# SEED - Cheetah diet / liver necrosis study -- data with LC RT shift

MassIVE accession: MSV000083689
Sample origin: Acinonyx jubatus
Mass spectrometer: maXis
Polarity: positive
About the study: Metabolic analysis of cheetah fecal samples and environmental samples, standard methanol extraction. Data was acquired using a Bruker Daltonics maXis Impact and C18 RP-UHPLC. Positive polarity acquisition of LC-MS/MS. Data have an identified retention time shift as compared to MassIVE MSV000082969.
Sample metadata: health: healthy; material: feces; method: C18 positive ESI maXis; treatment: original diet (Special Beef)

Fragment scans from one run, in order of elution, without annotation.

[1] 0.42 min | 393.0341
{"Mz": [156.9808, 174.9914, 193.0018, 275.0076, 138.9707, 293.0170, 211.0130, 157.9843, 175.9952, 110.9761, 256.9965, 194.0067, 276.0118, 128.9865], "rel": [100, 79, 43, 22, 11, 7, 5, 4, 4, 3, 3, 2, 2, 2]}

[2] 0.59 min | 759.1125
{"Mz": [622.0281, 121.0651, 138.0913, 623.0331, 540.0073, 122.0686, 624.0327], "rel": [100, 34, 16, 14, 3, 2, 2]}

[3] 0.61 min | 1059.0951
{"Mz": [121.0649, 138.0906, 922.0108, 923.0024, 122.0691, 407.1115], "rel": [100, 57, 41, 11, 7, 4]}

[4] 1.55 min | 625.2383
{"Mz": [622.0291, 623.0320, 540.0066, 477.9903, 558.0178, 393.9717, 475.9906, 541.0073, 455.9889, 413.9784, 331.9519, 351.9606, 415.9754, 457.9829], "rel": [100, 27, 12, 6, 5, 3, 3, 2, 2, 2, 2, 2, 2, 1]}

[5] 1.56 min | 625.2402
{"Mz": [622.0283, 623.0314, 540.0055, 477.9908, 558.0157, 393.9714, 455.9901, 475.9931, 415.9719, 541.0088, 331.9532, 413.9771, 269.9388, 351.9608], "rel": [100, 28, 14, 6, 6, 4, 4, 3, 3, 3, 3, 2, 1, 1]}

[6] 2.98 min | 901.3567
{"Mz": [637.2727, 901.3565, 505.2310, 261.1237, 769.3158, 377.1548, 245.1134, 638.2750, 342.1649, 233.1295, 679.2853, 547.2445, 641.2374, 506.2340], "rel": [100, 78, 65, 57, 52, 47, 41, 40, 39, 38, 35, 30, 27, 26]}

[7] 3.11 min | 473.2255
{"Mz": [223.0714, 195.0766, 224.0746, 116.0705, 294.1449, 187.1075, 196.0786, 322.1393, 295.1319, 213.0866, 232.1437, 86.0602, 179.0819, 166.0501], "rel": [100, 56, 12, 11, 10, 7, 6, 6, 4, 4, 3, 2, 2, 2]}

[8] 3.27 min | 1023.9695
{"Mz": [408.1771, 861.4114, 861.9182, 409.1786, 942.4422, 295.1297, 862.4208, 942.9423, 1023.9694, 943.4451, 495.2083, 884.3708, 204.0854, 751.4377], "rel": [100, 28, 25, 22, 16, 15, 11, 10, 9, 8, 8, 8, 8, 5]}

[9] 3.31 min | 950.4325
{"Mz": [950.4332, 690.3161, 261.1216, 204.0864, 691.3196, 233.1275, 818.3954, 366.1368, 558.2703, 136.0745, 787.3887, 491.2256, 328.1451, 655.3292], "rel": [100, 26, 16, 13, 12, 11, 10, 9, 9, 8, 8, 8, 7, 7]}

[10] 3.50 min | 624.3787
{"Mz": [622.0283, 397.2078, 300.1552, 540.0054, 203.1021, 398.2115, 477.9899, 558.0149, 195.1120, 475.9950, 393.9702, 301.1592, 455.9874, 126.0546], "rel": [100, 24, 14, 11, 6, 6, 4, 4, 4, 3, 3, 3, 2, 2]}

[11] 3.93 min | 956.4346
{"Mz": [391.1606, 775.3593, 244.0922, 956.4357, 373.1522, 676.2882, 189.0873, 776.3634, 758.3353, 173.0928, 490.2281, 619.2751, 392.1642, 472.2144], "rel": [100, 81, 54, 38, 36, 36, 36, 33, 33, 31, 27, 24, 22, 20]}

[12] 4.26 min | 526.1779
{"Mz": [503.1620, 485.1519, 504.1664, 486.1569, 387.1864, 505.1628, 405.1955, 369.1758, 467.1407, 423.2090, 487.1519, 521.1655, 333.2146, 406.2002], "rel": [100, 75, 34, 14, 14, 11, 11, 8, 6, 5, 4, 3, 3, 3]}

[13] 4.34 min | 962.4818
{"Mz": [962.4799, 732.3210, 342.1318, 845.4077, 671.3578, 714.2989, 441.1955, 476.2489, 733.3173, 429.1635, 846.4109, 712.2717, 534.2533, 758.3944], "rel": [100, 67, 65, 63, 50, 46, 46, 37, 34, 30, 27, 27, 22, 21]}

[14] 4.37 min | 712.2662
{"Mz": [712.2664, 550.2149, 551.2188, 534.2480, 568.2261, 409.2335, 552.2172, 569.2241, 696.3033, 535.2529, 532.2101, 498.2284, 554.2470, 410.2361], "rel": [100, 52, 15, 10, 8, 4, 4, 3, 2, 2, 2, 2, 2, 2]}

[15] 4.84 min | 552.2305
{"Mz": [552.2299, 534.2229, 536.2607, 535.2248, 271.0678, 411.2419], "rel": [100, 3, 1, 1, 1, 1]}

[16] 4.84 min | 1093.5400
{"Mz": [464.2829, 478.2625, 482.2945, 500.3036, 423.3617, 465.2877, 514.2828, 462.2668, 480.2759, 460.2529, 1015.5951, 498.2905, 496.2737, 479.2654], "rel": [100, 48, 34, 31, 30, 29, 28, 24, 20, 20, 16, 16, 16, 14]}

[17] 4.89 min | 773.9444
{"Mz": [462.2678, 463.2710, 480.2782, 337.2533, 498.2890, 464.2691, 481.2814, 338.2569, 319.2426, 499.2918, 126.0221, 516.3002, 227.1428, 208.0650], "rel": [100, 29, 25, 24, 12, 9, 8, 7, 6, 4, 4, 4, 3, 3]}

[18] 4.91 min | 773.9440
{"Mz": [462.2676, 463.2704, 480.2772, 337.2529, 498.2878, 464.2689, 481.2804, 319.2429, 338.2564, 227.1432, 516.2983, 126.0221, 499.2918, 208.0642], "rel": [100, 31, 25, 24, 12, 9, 8, 7, 6, 5, 4, 4, 4, 3]}

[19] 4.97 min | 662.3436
{"Mz": [462.2670, 463.2697, 337.2525, 480.2776, 126.0219, 464.2690, 208.0643, 481.2797, 355.2621, 319.2417, 338.2575, 241.1937, 227.1805, 213.1639], "rel": [100, 30, 21, 20, 10, 9, 6, 6, 6, 5, 4, 4, 3, 3]}

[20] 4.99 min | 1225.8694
{"Mz": [373.2738, 355.2634, 374.2771, 391.2843, 356.2669, 817.5812, 799.5713, 392.2875, 818.5838, 375.2800, 337.2530, 800.5751, 357.2699, 781.5605], "rel": [100, 82, 26, 22, 21, 10, 6, 6, 6, 3, 3, 3, 3, 2]}

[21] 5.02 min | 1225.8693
{"Mz": [373.2737, 355.2632, 374.2773, 356.2654, 391.2846, 817.5794, 392.2874, 818.5851, 337.2543, 799.5685, 375.2809, 357.2728, 781.5534, 800.5729], "rel": [100, 98, 30, 26, 21, 7, 6, 5, 5, 4, 4, 3, 3, 2]}

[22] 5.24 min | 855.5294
{"Mz": [447.2715, 855.5284, 448.2749, 483.2657, 251.1296, 445.2514, 409.1483, 465.2539, 373.2733, 427.1550, 355.2614, 209.1139, 449.2800, 484.2675], "rel": [100, 48, 24, 8, 7, 6, 6, 5, 4, 4, 4, 4, 3, 3]}

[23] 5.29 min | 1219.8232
{"Mz": [389.2692, 353.2480, 371.2587, 813.5504, 390.2725, 354.2515, 814.5543, 335.2376, 372.2621, 407.2794, 795.5401, 271.1697, 815.5568, 391.2755], "rel": [100, 86, 44, 32, 27, 22, 17, 15, 12, 9, 6, 6, 5, 4]}

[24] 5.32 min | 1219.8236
{"Mz": [389.2692, 353.2485, 407.2792, 371.2588, 390.2731, 354.2516, 408.2829, 813.5533, 335.2385, 372.2638, 814.5580, 391.2744, 271.1707, 373.2696], "rel": [100, 79, 62, 48, 24, 17, 17, 16, 12, 11, 9, 6, 5, 4]}

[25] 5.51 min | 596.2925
{"Mz": [596.2936, 594.2753, 534.2178, 299.1369, 204.0896, 578.2866, 579.2830, 535.2250, 126.0549, 538.2504, 138.0550, 516.2010, 539.2393, 186.0715], "rel": [100, 26, 8, 8, 6, 5, 4, 4, 4, 4, 3, 3, 3, 2]}

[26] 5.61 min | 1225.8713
{"Mz": [373.2745, 355.2640, 817.5824, 374.2778, 356.2670, 818.5860, 799.5723, 391.2848, 800.5760, 819.5895, 375.2808, 781.5619, 357.2706, 392.2880], "rel": [100, 60, 28, 28, 16, 15, 9, 8, 4, 4, 4, 3, 2, 2]}

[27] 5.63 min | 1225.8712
{"Mz": [373.2745, 355.2641, 374.2781, 817.5821, 356.2670, 818.5862, 391.2857, 799.5736, 375.2809, 800.5748, 819.5895, 357.2696, 337.2526, 781.5618], "rel": [100, 60, 25, 17, 16, 9, 7, 5, 4, 3, 3, 2, 2, 2]}

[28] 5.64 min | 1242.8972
{"Mz": [373.2745, 426.3222, 355.2643, 817.5831, 431.2764, 374.2784, 427.3242, 818.5864, 356.2675, 391.2853, 839.5662, 799.5715, 432.2814, 819.5887], "rel": [100, 76, 46, 30, 26, 25, 20, 14, 12, 12, 6, 6, 5, 5]}

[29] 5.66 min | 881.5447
{"Mz": [355.2642, 373.2741, 357.2788, 386.2911, 356.2671, 374.2766, 358.2829, 387.2935, 339.2679, 337.2539, 375.2846, 371.2604, 245.1551, 391.2861], "rel": [100, 61, 55, 37, 25, 15, 13, 8, 6, 4, 4, 3, 3, 3]}

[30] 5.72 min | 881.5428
{"Mz": [355.2648, 373.2734, 357.2780, 397.2709, 356.2613, 374.2766, 358.2810, 475.3427, 398.2782, 339.2675, 391.2847, 337.2592, 473.3311, 431.2758], "rel": [100, 60, 53, 26, 17, 17, 11, 11, 8, 7, 6, 6, 4, 4]}

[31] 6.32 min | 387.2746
{"Mz": [387.2728, 85.0296, 227.1451, 325.2386, 95.0860, 384.3103, 159.1161, 369.2818, 209.1360, 385.3219], "rel": [100, 14, 10, 8, 7, 6, 6, 5, 5, 4]}

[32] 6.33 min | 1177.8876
{"Mz": [357.2799, 358.2831, 375.2901, 785.5939, 786.5973, 339.2691, 376.2935, 359.2861, 767.5834, 787.6013, 393.3005, 768.5867, 340.2727, 243.2112], "rel": [100, 51, 34, 27, 16, 12, 9, 6, 6, 4, 4, 3, 3, 2]}

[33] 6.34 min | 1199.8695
{"Mz": [415.2831, 416.2866, 807.5756, 433.2935, 808.5787, 417.2896, 434.2971, 809.5807, 357.2797, 608.4195, 608.9210], "rel": [100, 27, 17, 12, 9, 4, 3, 2, 1, 1, 1]}

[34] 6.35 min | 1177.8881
{"Mz": [357.2799, 358.2832, 375.2901, 785.5938, 339.2691, 786.5974, 376.2936, 359.2861, 767.5836, 393.3004, 787.6005, 340.2726, 768.5867, 195.1380], "rel": [100, 57, 37, 26, 15, 15, 10, 7, 6, 4, 4, 4, 3, 2]}

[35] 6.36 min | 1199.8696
{"Mz": [415.2829, 416.2864, 807.5753, 433.2935, 808.5787, 413.2673, 417.2890, 434.2971, 809.5817, 414.2704, 357.2801, 608.4206, 608.9222], "rel": [100, 26, 18, 12, 9, 8, 4, 3, 3, 2, 2, 1, 1]}

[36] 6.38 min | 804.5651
{"Mz": [415.2823, 413.2669, 357.2798, 414.2706, 416.2857, 433.2933, 358.2834, 608.4193, 608.9211, 411.2664, 355.2643, 434.2973, 417.2880, 339.2691], "rel": [100, 79, 28, 20, 18, 12, 8, 5, 4, 3, 2, 2, 2, 2]}

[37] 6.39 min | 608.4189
{"Mz": [357.2796, 447.2428, 449.2586, 431.2470, 358.2826, 429.2316, 448.2466, 450.2605, 467.2703, 432.2538, 411.2640, 465.2548, 410.2578, 413.2390], "rel": [100, 36, 29, 28, 25, 24, 9, 9, 8, 7, 7, 7, 6, 6]}

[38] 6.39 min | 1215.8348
{"Mz": [823.5395, 821.5242, 824.5430, 822.5272, 825.5418, 819.5073, 820.5156, 626.3830, 431.2545, 447.2451, 827.5408, 435.2496, 357.2798, 429.2310], "rel": [100, 52, 49, 27, 14, 5, 5, 4, 4, 4, 4, 4, 3, 3]}

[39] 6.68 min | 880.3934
{"Mz": [880.3932, 820.3747, 821.3786, 760.3663, 378.2379, 700.3352, 439.2620], "rel": [100, 21, 11, 7, 6, 4, 4]}

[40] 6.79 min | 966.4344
{"Mz": [966.4292, 906.4083, 846.3914, 404.2621, 907.4296], "rel": [100, 14, 7, 6, 5]}

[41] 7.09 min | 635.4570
{"Mz": [355.2164, 337.2053, 356.2195, 338.2095, 373.2276, 635.4559, 319.1954, 243.0901, 261.1009, 339.1991, 225.0823, 374.2302, 357.2164, 320.1963], "rel": [100, 72, 20, 14, 9, 8, 8, 6, 5, 3, 3, 2, 2, 2]}

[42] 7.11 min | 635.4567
{"Mz": [355.2162, 337.2059, 356.2192, 338.2089, 373.2277, 635.4548, 319.1947, 243.0918, 261.1001, 225.0798, 339.1924, 357.2229, 341.2019, 343.2235], "rel": [100, 74, 20, 13, 10, 7, 7, 7, 6, 3, 3, 3, 2, 2]}

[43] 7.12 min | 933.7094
{"Mz": [355.2159, 635.4564, 337.2068, 636.4601, 356.2207, 343.2228, 338.2098, 339.1888, 637.4598, 373.2251, 357.2184, 632.4225, 631.4227, 635.2886], "rel": [100, 96, 44, 36, 18, 18, 12, 11, 10, 9, 6, 4, 4, 3]}

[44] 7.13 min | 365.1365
{"Mz": [363.3372, 365.1389, 325.2145, 319.3063], "rel": [100, 15, 4, 4]}

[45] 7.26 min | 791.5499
{"Mz": [451.2734, 415.2539, 791.5531, 433.2630, 452.2758, 434.2700, 416.2574, 126.0213, 397.2414, 412.2458, 287.2339, 453.2801, 399.3298, 245.2230], "rel": [100, 59, 55, 49, 24, 16, 11, 9, 9, 8, 5, 5, 5, 4]}

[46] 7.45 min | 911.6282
{"Mz": [911.6303, 345.2405, 357.2266, 415.1932], "rel": [100, 4, 3, 2]}

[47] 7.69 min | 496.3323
{"Mz": [496.3298, 493.3211, 389.2545], "rel": [100, 4, 3]}

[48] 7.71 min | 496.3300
{"Mz": [496.3325, 445.2885], "rel": [100, 3]}

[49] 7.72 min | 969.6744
{"Mz": [969.6710], "rel": [100]}

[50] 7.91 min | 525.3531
{"Mz": [525.3514, 389.2557, 447.2901, 133.0886], "rel": [100, 3, 2, 2]}

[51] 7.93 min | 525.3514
{"Mz": [525.3513, 447.2922, 313.2085, 389.2538, 505.3312], "rel": [100, 2, 2, 2, 1]}

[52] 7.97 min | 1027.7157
{"Mz": [1027.7148], "rel": [100]}

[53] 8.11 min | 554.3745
{"Mz": [554.3713, 551.6278], "rel": [100, 7]}

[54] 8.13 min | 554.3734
{"Mz": [554.3718, 299.1995, 551.6411, 447.2931, 505.3344, 515.3022], "rel": [100, 3, 2, 2, 2, 1]}

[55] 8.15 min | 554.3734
{"Mz": [554.3729, 551.6309, 117.0908, 389.2490, 299.2000, 175.1378, 447.2933, 552.6468], "rel": [100, 3, 2, 2, 2, 1, 1, 1]}

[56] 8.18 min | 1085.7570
{"Mz": [1085.7546], "rel": [100]}

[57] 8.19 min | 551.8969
{"Mz": [117.0921, 331.2096, 389.2474, 175.1320, 447.2906, 233.1768, 186.1236, 313.2013], "rel": [100, 95, 74, 70, 54, 52, 49, 49]}

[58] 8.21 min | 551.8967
{"Mz": [353.2686, 175.1314, 389.2542], "rel": [100, 76, 76]}

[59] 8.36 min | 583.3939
{"Mz": [583.3932, 447.2843, 313.1983, 325.2119, 371.2406], "rel": [100, 2, 1, 1, 1]}

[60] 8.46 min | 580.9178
{"Mz": [184.8883, 447.2996], "rel": [100, 66]}

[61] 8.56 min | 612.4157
{"Mz": [612.4156, 447.2960, 228.0866, 400.2356], "rel": [100, 2, 2, 2]}

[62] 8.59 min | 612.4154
{"Mz": [612.4148, 505.3355, 389.2547, 564.3769, 331.2175, 117.0879, 447.2996, 313.1921, 506.3371, 448.3229, 563.3809], "rel": [100, 2, 1, 1, 1, 1, 1, 1, 1, 1, 1]}

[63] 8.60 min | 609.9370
{"Mz": [447.2952, 389.2508, 331.2121, 117.0868, 505.3439, 563.3781, 564.3848, 313.1985, 506.3408], "rel": [100, 69, 53, 53, 51, 51, 47, 38, 35]}

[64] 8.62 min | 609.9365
{"Mz": [447.2932, 331.2066, 117.0913, 233.1742, 505.3400, 389.2514, 448.2977, 564.3773, 545.3636], "rel": [100, 87, 86, 74, 74, 73, 57, 47, 45]}

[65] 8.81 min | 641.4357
{"Mz": [641.4375, 171.0157, 391.3074, 505.3369, 563.3734, 389.2482, 121.0126, 153.0030, 390.2536, 117.0968, 447.2983, 392.3074], "rel": [100, 2, 2, 1, 1, 1, 1, 1, 1, 1, 1, 1]}

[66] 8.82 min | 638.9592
{"Mz": [389.2506, 505.3354, 447.2933, 563.3817, 137.0081, 121.0135, 157.1202, 97.0680, 138.0164, 331.2132, 621.4204, 157.1033], "rel": [100, 83, 73, 50, 43, 43, 41, 32, 32, 31, 30, 29]}

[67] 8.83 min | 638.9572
{"Mz": [117.0931, 121.0147, 175.1332, 447.2975, 505.3409, 389.2459, 137.0099, 233.1728, 331.2088, 171.0148], "rel": [100, 50, 48, 40, 39, 32, 32, 26, 25, 25]}

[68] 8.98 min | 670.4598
{"Mz": [670.4573, 447.2930, 137.0108, 389.2570, 505.3329, 419.3405, 117.0921], "rel": [100, 3, 2, 2, 1, 1, 1]}

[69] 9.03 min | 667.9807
{"Mz": [117.0926, 391.3030, 121.0128, 153.0038, 311.2961, 352.8053, 334.7942, 172.0122, 644.6025, 506.3454, 137.0087, 563.3926, 505.3393], "rel": [100, 83, 77, 64, 55, 51, 48, 47, 45, 44, 43, 43, 40]}

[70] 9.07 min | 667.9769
{"Mz": [137.0084, 171.0170, 121.0162, 391.3040, 419.3351, 352.7926, 153.0035, 447.2902, 311.2938], "rel": [100, 50, 50, 48, 42, 38, 35, 32, 31]}

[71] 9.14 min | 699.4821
{"Mz": [699.4761, 505.3325, 643.5869], "rel": [100, 3, 3]}

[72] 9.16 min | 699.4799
{"Mz": [699.4779, 621.4108, 391.3071, 389.2500, 311.2998], "rel": [100, 2, 2, 2, 1]}

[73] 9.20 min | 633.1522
{"Mz": [633.1531, 357.0683, 356.0725, 355.0689, 225.0633, 361.0260, 223.0653, 299.0695, 287.0078, 285.0159, 373.1005, 283.0515, 224.0696, 359.0282], "rel": [100, 11, 7, 7, 5, 4, 4, 3, 3, 3, 3, 2, 2, 2]}

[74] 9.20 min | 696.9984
{"Mz": [117.0910, 563.3842, 311.2957, 175.1364, 331.2112, 506.3422, 564.3853, 389.2571, 695.3089, 215.1444], "rel": [100, 83, 75, 66, 65, 65, 59, 52, 49, 45]}

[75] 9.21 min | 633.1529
{"Mz": [633.1514, 357.0733, 355.0714, 299.0646, 301.0619, 285.0124, 223.0636, 358.0686, 356.0706, 225.0578, 281.0524, 226.0574, 287.0094, 268.9949], "rel": [100, 8, 6, 6, 4, 4, 4, 3, 3, 3, 2, 2, 2, 2]}

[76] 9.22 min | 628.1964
{"Mz": [355.0695, 285.0120, 223.0643, 299.0630, 356.0721, 267.0004, 371.1028, 225.0471, 357.0718, 359.0304, 300.0627, 281.0522, 341.0197, 224.0656], "rel": [100, 46, 45, 43, 43, 26, 24, 21, 21, 20, 18, 17, 16, 12]}

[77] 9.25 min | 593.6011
{"Mz": [310.3125, 311.3162, 327.3410, 309.3306, 593.5958, 310.2731, 299.3006], "rel": [100, 25, 22, 17, 7, 3, 3]}

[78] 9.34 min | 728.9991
{"Mz": [728.5010, 728.9999, 728.9233], "rel": [100, 61, 2]}

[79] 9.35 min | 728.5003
{"Mz": [728.4995, 175.1340, 564.3766, 331.2087], "rel": [100, 3, 2, 2]}

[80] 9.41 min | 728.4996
{"Mz": [728.4998, 342.7744, 175.1333, 505.3435], "rel": [100, 2, 1, 1]}

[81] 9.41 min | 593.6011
{"Mz": [310.3132, 311.3144, 309.3271, 327.3393, 328.3398, 593.6038, 312.3159, 284.8145, 282.2833], "rel": [100, 22, 21, 20, 11, 5, 4, 3, 2]}

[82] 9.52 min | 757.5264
{"Mz": [757.5214, 284.8156], "rel": [100, 6]}

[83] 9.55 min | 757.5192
{"Mz": [757.5195, 80.9501, 615.5830, 546.6323], "rel": [100, 2, 2, 2]}

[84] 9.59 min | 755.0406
{"Mz": [284.8122, 117.0913, 190.9026], "rel": [100, 96, 92]}

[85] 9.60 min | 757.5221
{"Mz": [757.5210, 117.0930, 447.2654, 506.3484, 738.5025], "rel": [100, 2, 2, 2, 2]}

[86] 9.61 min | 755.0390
{"Mz": [284.8134], "rel": [100]}

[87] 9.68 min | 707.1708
{"Mz": [707.1706, 357.0690, 355.0716, 356.0730, 431.0873, 301.0621, 361.0268, 359.0266, 149.0449, 73.0469, 300.0641, 267.0009, 225.0574, 360.0342], "rel": [100, 8, 8, 6, 4, 4, 3, 3, 3, 2, 2, 2, 2, 2]}

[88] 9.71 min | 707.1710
{"Mz": [707.1716, 357.0685, 355.0719, 356.0702, 301.0625, 225.0451, 373.1010, 360.0298, 223.0641, 343.0218, 285.0119, 300.0582, 299.0606, 190.8987], "rel": [100, 11, 6, 5, 3, 3, 3, 2, 2, 2, 2, 2, 2, 2]}

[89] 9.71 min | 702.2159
{"Mz": [355.0715, 299.0637, 223.0650, 359.0289, 356.0706, 285.0106, 341.0203, 429.0908, 371.1002, 297.0808, 225.0460, 267.0030, 281.0512, 361.0245], "rel": [100, 40, 30, 28, 26, 26, 23, 18, 17, 15, 15, 14, 14, 12]}

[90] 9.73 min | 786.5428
{"Mz": [786.5424, 284.8159], "rel": [100, 6]}

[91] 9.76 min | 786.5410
{"Mz": [786.5408, 284.8150, 621.4205, 342.7859, 190.9011, 390.2667], "rel": [100, 5, 3, 3, 2, 2]}
